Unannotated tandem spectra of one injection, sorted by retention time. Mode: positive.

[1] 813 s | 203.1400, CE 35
85.937 [100.0], 157.044 [3.0], 175.015 [2.6], 185.058 [9.3]

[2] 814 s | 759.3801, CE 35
255.101 [2.0], 272.150 [1.9], 357.237 [1.6], 513.359 [16.2], 514.437 [8.7], 531.373 [100.0], 611.365 [1.3], 626.358 [1.0],
628.407 [2.8], 629.360 [1.4], 646.390 [1.5], 680.551 [1.6], 715.502 [1.4], 723.667 [1.1], 724.692 [1.1], 740.513 [1.1],
741.480 [11.2], 742.465 [18.3]

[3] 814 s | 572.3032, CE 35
226.203 [1.4], 227.079 [1.1], 234.102 [1.6], 244.079 [1.4], 313.050 [3.6], 331.171 [100.0], 358.178 [11.6], 359.172 [18.4],
360.117 [2.9], 426.307 [2.0], 442.419 [1.8], 455.507 [1.1], 472.428 [2.1], 528.435 [1.1], 536.574 [2.5], 537.480 [2.0],
554.316 [69.6], 555.437 [11.0], 562.781 [2.3], 563.700 [1.1]

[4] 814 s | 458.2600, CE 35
169.039 [2.8], 175.032 [3.0], 187.058 [54.2], 211.077 [7.0], 215.167 [3.8], 244.218 [5.0], 245.143 [9.6], 258.057 [43.8],
268.237 [5.4], 280.110 [2.8], 305.293 [3.1], 314.978 [3.4], 327.329 [3.7], 336.261 [4.9], 339.027 [6.3], 341.208 [4.3],
343.667 [10.8], 344.385 [100.0], 345.392 [8.7], 357.239 [5.6], 369.212 [12.0], 371.174 [5.1], 378.977 [6.3], 396.437 [4.6],
400.987 [5.4], 401.804 [12.9], 402.455 [6.4], 411.312 [5.8], 412.128 [3.2], 421.298 [3.2], 422.387 [7.9], 428.301 [8.5],
440.351 [48.8], 441.283 [10.6], 449.332 [12.9], 449.956 [26.0]

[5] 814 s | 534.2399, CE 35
217.021 [1.0], 231.128 [1.0], 245.156 [8.0], 249.202 [1.6], 286.104 [1.6], 334.235 [1.3], 346.229 [7.2], 364.197 [9.6],
369.153 [3.2], 387.216 [4.7], 397.111 [3.1], 399.077 [1.0], 401.289 [1.0], 410.312 [1.1], 415.130 [41.1], 416.129 [3.2],
417.146 [3.2], 445.023 [1.5], 497.384 [1.5], 498.262 [4.4], 499.208 [1.0], 515.557 [15.3], 516.298 [100.0], 517.369 [1.7],
524.545 [5.9], 525.727 [1.5]

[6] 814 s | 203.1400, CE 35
85.988 [100.0], 157.078 [3.4], 175.098 [1.5], 185.082 [7.1]

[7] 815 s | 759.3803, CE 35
255.229 [1.5], 272.201 [1.2], 501.333 [1.1], 513.399 [16.6], 514.353 [6.3], 531.380 [100.0], 611.415 [2.1], 628.384 [2.9],
646.430 [3.0], 680.437 [1.2], 715.560 [2.2], 724.493 [2.1], 725.412 [1.1], 740.949 [3.3], 741.691 [10.6], 742.519 [18.2]

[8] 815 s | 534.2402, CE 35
231.176 [1.4], 245.168 [7.4], 286.178 [1.2], 302.099 [1.2], 346.243 [6.5], 364.159 [9.8], 369.315 [2.1], 387.218 [5.8],
397.053 [3.8], 415.165 [39.9], 416.315 [1.8], 417.144 [3.4], 441.531 [1.2], 445.306 [1.3], 498.381 [3.7], 515.622 [11.0],
516.305 [100.0], 517.338 [1.6], 524.712 [2.4], 525.616 [2.6]

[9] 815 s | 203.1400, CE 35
85.996 [100.0], 156.935 [3.0], 174.901 [4.8], 184.942 [5.5]

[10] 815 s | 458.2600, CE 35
168.934 [5.3], 174.985 [3.0], 187.125 [47.7], 211.115 [4.8], 226.204 [2.8], 230.114 [4.5], 239.186 [3.5], 245.190 [8.3],
248.068 [7.4], 253.107 [3.3], 258.053 [41.7], 282.178 [3.3], 311.269 [6.6], 312.277 [7.3], 325.112 [2.8], 335.267 [24.3],
335.905 [22.1], 339.143 [4.4], 340.180 [4.7], 342.217 [4.5], 344.279 [100.0], 345.043 [31.8], 357.335 [3.8], 359.363 [4.4],
369.123 [14.1], 384.443 [7.1], 396.287 [6.3], 400.849 [9.3], 401.838 [13.8], 405.311 [3.4], 411.461 [3.5], 422.347 [5.4],
428.408 [15.1], 440.323 [49.5], 441.433 [18.0], 448.790 [14.5]

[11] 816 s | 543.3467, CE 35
185.019 [3.7], 226.141 [13.0], 227.245 [3.2], 231.185 [7.5], 244.157 [44.0], 245.050 [2.5], 260.168 [4.3], 295.214 [3.9],
313.210 [32.1], 323.313 [3.8], 324.160 [5.4], 327.217 [4.5], 331.340 [71.8], 338.068 [3.2], 341.346 [49.0], 342.335 [4.3],
345.193 [24.7], 359.239 [3.4], 397.353 [4.3], 428.390 [2.6], 430.182 [4.3], 444.391 [8.3], 454.983 [3.0], 456.388 [8.3],
481.354 [6.0], 486.470 [3.0], 491.840 [3.0], 508.433 [2.6], 513.558 [4.1], 516.079 [12.9], 524.413 [4.7], 525.421 [100.0],
526.395 [16.3], 531.789 [3.1], 533.893 [6.1], 534.969 [3.3]

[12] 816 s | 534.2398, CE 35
217.161 [1.4], 231.166 [1.1], 245.067 [7.0], 249.163 [1.9], 302.128 [1.3], 306.277 [1.5], 346.244 [8.9], 364.234 [7.5],
369.220 [2.8], 387.175 [5.0], 397.169 [2.8], 401.284 [1.6], 402.450 [1.2], 415.165 [52.7], 416.178 [2.6], 417.062 [3.7],
476.828 [1.3], 481.077 [1.1], 488.429 [1.3], 490.676 [1.5], 498.197 [3.6], 499.414 [1.5], 515.711 [28.7], 516.406 [100.0],
517.235 [1.7], 520.403 [1.1], 524.515 [3.8], 525.298 [1.1]

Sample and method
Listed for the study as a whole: food metagenome, blank sample
Acquired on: LTQ-FT (Thermo Fisher Scientific)
Sample: organism: food metagenome; food: Natto
Project: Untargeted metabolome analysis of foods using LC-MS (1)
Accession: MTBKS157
